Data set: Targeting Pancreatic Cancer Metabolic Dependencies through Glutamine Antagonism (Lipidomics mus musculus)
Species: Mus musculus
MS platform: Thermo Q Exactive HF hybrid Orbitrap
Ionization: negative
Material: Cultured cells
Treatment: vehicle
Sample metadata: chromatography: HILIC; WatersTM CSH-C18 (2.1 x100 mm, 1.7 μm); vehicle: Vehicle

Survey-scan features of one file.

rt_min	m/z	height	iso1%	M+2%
10.70	697.483	7.3e3	52	-
10.72	840.577	2.4e4	57	20
10.72	705.488	1.0e4	44	-
10.72	772.551	8.9e3	51	-
10.74	845.557	1.8e4	45	19
10.76	884.565	8.1e3	-	-
10.78	712.494	2.0e4	43	-
10.83	720.499	1.8e4	-	-
10.85	798.567	2.6e4	47	13
10.85	736.494	1.6e4	37	-
10.87	847.535	7.9e3	47	-
10.87	516.984	6.9e3	-	-
10.91	1052.532	7.1e3	75	-
10.93	1025.557	4.4e4	58	22
10.93	943.512	3.7e4	57	37
10.93	946.529	3.0e4	61	21
10.93	1011.542	3.0e4	63	19
10.93	1035.541	2.7e4	53	19
10.93	953.538	2.2e4	65	-
10.93	1005.501	2.1e4	46	-
10.93	1093.544	1.9e4	65	27
10.93	1117.544	1.8e4	75	-
10.93	1131.560	1.4e4	68	-
10.93	983.520	1.4e4	49	-
10.93	1025.514	1.3e4	56	47
10.93	1001.513	1.3e4	58	-
10.93	1043.539	1.1e4	-	-
10.93	1028.533	9.2e3	54	-
10.93	886.028	8.9e3	-	-
10.93	862.008	8.8e3	51	-
10.93	852.577	8.3e3	61	-
10.93	833.556	7.8e3	76	-
10.93	1199.547	7.7e3	-	-
10.93	1079.528	6.4e3	-	-
10.95	499.379	6.6e4	37	10
10.95	1049.557	4.9e4	51	16
10.95	871.572	3.7e4	58	21
10.95	919.510	3.6e4	63	37
10.95	970.529	3.2e4	40	-
10.95	761.582	2.7e4	50	-
10.95	981.500	2.1e4	57	-
10.95	1003.482	1.4e4	68	-
10.95	1107.560	1.4e4	69	-
10.95	1019.541	1.1e4	51	-
10.95	861.104	1.1e4	50	-
10.95	885.086	1.0e4	46	-
10.95	1027.481	9.2e3	80	-
10.95	1125.542	8.8e3	-	-
10.95	1175.547	7.9e3	-	-
10.95	965.536	6.6e3	-	-
10.95	351.145	6.6e3	-	-
10.95	838.516	6.4e3	-	-
10.97	929.538	2.5e4	56	27
10.97	749.582	2.3e4	58	-
10.97	675.390	1.6e4	32	-
10.97	959.520	1.5e4	57	-
10.97	629.475	1.4e4	45	-
10.97	626.501	1.2e4	-	-
10.97	856.570	7.0e3	-	-
10.97	633.344	6.7e3	-	-
10.97	1101.543	6.5e3	55	-
11.00	814.562	4.9e4	52	13
11.00	857.556	1.3e4	57	-
11.00	850.484	1.2e4	56	-
11.00	509.352	8.9e3	-	-
11.00	800.546	8.4e3	-	-
11.02	553.875	4.1e4	-	-
11.02	864.500	3.5e4	54	13
11.02	840.456	1.6e4	64	33
11.02	858.482	1.5e4	40	-
11.02	818.473	1.5e4	55	30
11.02	539.859	1.5e4	-	-
11.02	946.504	1.2e4	44	-
11.02	902.446	1.1e4	-	-
11.04	721.504	2.9e4	42	-
11.04	867.474	2.0e4	30	-
11.04	845.492	1.7e4	51	-
11.04	880.465	1.1e4	39	-
11.04	932.487	1.0e4	-	-
11.04	993.570	1.0e4	73	-
11.06	788.539	3.6e4	55	-
11.10	824.583	2.1e4	50	13
11.10	605.456	1.0e4	41	-
11.10	746.515	9.1e3	-	-
11.12	808.513	4.6e4	50	-
11.12	899.567	1.1e4	57	-
11.12	764.546	1.0e4	47	-
11.12	891.519	1.0e4	28	-
11.12	871.509	7.9e3	53	-
11.15	762.507	2.4e4	52	-
11.15	844.490	7.5e3	-	-
11.17	694.483	1.0e4	37	-
11.19	866.472	8.4e3	-	-
11.21	893.491	8.2e3	-	-
11.23	890.516	1.8e4	-	-
11.23	914.517	1.7e4	48	-
11.23	911.526	7.5e3	48	-
11.23	895.509	7.5e3	75	92
11.23	890.473	6.4e3	-	-
11.25	832.514	4.6e4	46	16
